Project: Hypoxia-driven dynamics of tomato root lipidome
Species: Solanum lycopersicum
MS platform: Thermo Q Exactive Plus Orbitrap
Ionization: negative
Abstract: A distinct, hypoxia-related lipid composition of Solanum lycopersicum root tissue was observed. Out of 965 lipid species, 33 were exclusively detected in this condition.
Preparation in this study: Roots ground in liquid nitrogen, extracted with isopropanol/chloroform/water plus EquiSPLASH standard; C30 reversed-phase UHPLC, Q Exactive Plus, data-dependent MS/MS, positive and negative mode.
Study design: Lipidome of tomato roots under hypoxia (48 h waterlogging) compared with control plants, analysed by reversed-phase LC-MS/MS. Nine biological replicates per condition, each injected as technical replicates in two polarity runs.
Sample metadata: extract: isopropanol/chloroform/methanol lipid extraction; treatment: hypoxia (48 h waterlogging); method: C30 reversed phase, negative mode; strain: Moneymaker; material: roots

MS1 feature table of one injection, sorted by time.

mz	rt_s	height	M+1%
208.8483	1201	5.6e4	-
998.7226	1203	1.0e5	71
112.9977	1203	8.6e4	-
216.8534	1205	3.1e5	-
257.9086	1205	9.2e4	-
112.9805	1206	2.3e5	-
723.5789	1206	8.6e4	58
116.9678	1206	6.8e4	-
769.5850	1206	5.7e4	-
888.6781	1206	5.4e4	43
146.9223	1209	2.8e5	-
286.8656	1209	5.1e4	-
113.0231	1211	2.6e5	-
158.9677	1211	1.0e5	-
144.9795	1211	5.1e4	-
881.5771	1213	7.0e4	52
193.9306	1213	4.9e4	-
134.9206	1214	1.6e5	-
333.8561	1214	1.1e5	-
138.0185	1216	2.8e5	-
336.8559	1216	1.6e5	-
115.9154	1216	1.1e5	-
248.9604	1216	1.1e5	-
335.8563	1216	9.9e4	-
767.5837	1216	7.3e4	65
251.8853	1216	7.2e4	-
856.6527	1216	7.0e4	60
112.9807	1217	2.3e5	-
112.9461	1217	1.9e5	-
183.8971	1217	8.5e4	-
112.9977	1217	7.9e4	-
158.9108	1217	6.7e4	-
324.7949	1217	5.9e4	-
160.8917	1219	1.9e5	-
860.6392	1219	1.5e5	48
224.8799	1221	2.2e5	-
712.6107	1222	1.3e5	49
780.5979	1222	1.2e5	43
164.8945	1222	1.2e5	-
159.0391	1222	8.7e4	-
826.5881	1222	8.1e4	63
144.9784	1222	5.3e4	-
146.9221	1224	2.5e5	-
158.8922	1224	1.1e5	-
127.0388	1224	1.0e5	-
100.9447	1224	6.9e4	-
186.8873	1226	8.9e4	-
138.0185	1227	2.6e5	-
116.9237	1227	7.2e4	-
483.1959	1229	6.9e4	43
699.5904	1229	5.5e4	-
437.2059	1230	2.5e5	-
956.6655	1230	1.2e5	63
657.4718	1230	7.1e4	-
960.7070	1230	7.0e4	66
782.5251	1230	6.6e4	-
891.6877	1230	5.6e4	-
115.9228	1232	8.7e4	-
239.1288	1232	7.6e4	-
158.9814	1234	1.2e5	-
115.9596	1234	8.8e4	-
195.9305	1234	5.0e4	-
868.6079	1235	4.1e5	52
112.9449	1235	2.0e5	-
115.9236	1235	1.3e5	-
115.9154	1235	1.0e5	-
842.6719	1235	8.7e4	59
158.9089	1235	8.7e4	-
101.9323	1237	4.8e5	-
145.0495	1237	4.4e5	-
890.6854	1237	2.0e5	-
115.8787	1237	9.3e4	-
112.9977	1237	7.6e4	-
768.5975	1237	5.6e4	-
814.5884	1237	5.3e4	-
737.5945	1238	3.3e5	55
130.9278	1238	2.6e5	-
783.5995	1238	2.1e5	61
700.6107	1238	5.6e4	59
112.9803	1240	2.2e5	-
239.0595	1240	1.3e5	-
879.6354	1240	1.2e5	80
158.9677	1240	1.2e5	-
165.0400	1240	1.2e5	-
112.9908	1240	6.1e4	-
313.0789	1242	8.4e4	-
193.9307	1242	6.1e4	-
154.0136	1243	1.5e5	-
763.6095	1243	9.4e4	47
870.6231	1245	3.4e5	54
898.6545	1245	1.1e5	56
809.6157	1245	6.8e4	44
853.6198	1246	7.0e4	51
712.6101	1248	1.5e5	42
780.5977	1248	1.2e5	44
826.5879	1248	1.0e5	58
555.4787	1248	6.6e4	-
113.0232	1250	2.8e5	-
115.9604	1250	8.0e4	-
187.8881	1251	1.7e5	-
144.9167	1251	4.9e4	-
772.5866	1253	1.7e5	51
737.5942	1253	9.7e4	53
112.9805	1255	2.1e5	-
810.6009	1255	6.5e4	-
551.1989	1256	3.2e5	32
231.9314	1256	3.2e5	-
112.9884	1256	2.7e5	-
112.9804	1259	2.2e5	-
146.9223	1261	3.0e5	-
332.8267	1261	1.1e5	-
127.0388	1261	1.1e5	-
840.6132	1261	6.8e4	69
112.9459	1263	2.0e5	-
789.6253	1263	5.2e4	-
158.9108	1264	8.6e4	-
290.8659	1264	7.0e4	-
527.4472	1266	2.7e5	33
867.6361	1266	1.0e5	64
666.6048	1266	6.2e4	-
872.6839	1267	3.4e5	52
228.9055	1267	1.3e5	-
583.1363	1267	1.3e5	-
115.9604	1267	8.7e4	-
159.0408	1267	6.9e4	-
986.6610	1267	5.5e4	66
113.0237	1269	2.4e5	-
190.8876	1269	2.3e5	-
334.8548	1269	9.9e4	-
798.6019	1269	7.9e4	48
112.9976	1269	7.5e4	-
221.8784	1271	2.1e5	-
115.9153	1271	1.1e5	-
189.8883	1271	9.7e4	-
144.8663	1271	5.3e4	-
258.9009	1272	5.5e5	-
134.8934	1272	5.1e5	-
200.8583	1272	3.2e5	-
136.8905	1272	1.8e5	-
259.9009	1272	1.3e5	-
115.8793	1272	9.6e4	-
201.8585	1272	7.5e4	-
637.5891	1272	6.3e4	54
144.9282	1272	6.2e4	-
193.9307	1272	6.1e4	-
584.1391	1272	6.0e4	-
144.9164	1272	5.9e4	-
902.6945	1274	4.0e5	65
112.9806	1274	2.4e5	-
764.6030	1274	1.3e5	49
112.9804	1276	2.5e5	-
696.6153	1276	2.0e5	41
158.8922	1276	1.0e5	-
334.8238	1276	5.2e4	-
123.0075	1276	5.1e4	-
679.5676	1277	3.2e5	46
158.9675	1277	1.1e5	-
112.9907	1277	5.6e4	-
322.7979	1277	5.5e4	-
111.0074	1277	5.5e4	-
113.0229	1279	2.5e5	-
115.9154	1279	1.0e5	-
112.9976	1279	7.4e4	-
338.8577	1279	6.1e4	-
824.6186	1279	5.1e4	-
218.8775	1280	2.1e5	-
100.9447	1280	7.2e4	-
118.9352	1282	1.6e5	-
158.9812	1282	9.5e4	-
333.8560	1282	8.3e4	-
158.8921	1282	7.8e4	-
867.6366	1282	6.0e4	-
117.9178	1284	4.0e5	-
598.1915	1284	1.3e5	31
438.2093	1284	7.3e4	-
974.7226	1284	7.2e4	68
116.9238	1284	6.3e4	-
714.6255	1284	5.0e4	-
671.4881	1285	1.6e5	45
256.9063	1285	7.3e4	-
829.6201	1285	5.0e4	-
146.9224	1287	3.4e5	-
984.6457	1287	1.4e5	71
938.6557	1287	1.2e5	49
821.6308	1287	1.2e5	57
158.9681	1287	1.0e5	-
555.4787	1287	5.7e4	-
127.0388	1288	1.1e5	-
113.0240	1290	1.8e5	-
752.6026	1290	1.3e5	50
684.6152	1292	2.6e5	56
112.9977	1292	8.0e4	-
946.5327	1292	5.4e4	-
947.5320	1293	9.9e4	63
112.9450	1298	2.1e5	-
896.6380	1298	6.0e4	60
111.0074	1300	6.3e4	-
210.8482	1300	5.6e4	-
193.9307	1300	5.2e4	-
764.6027	1301	4.6e5	43
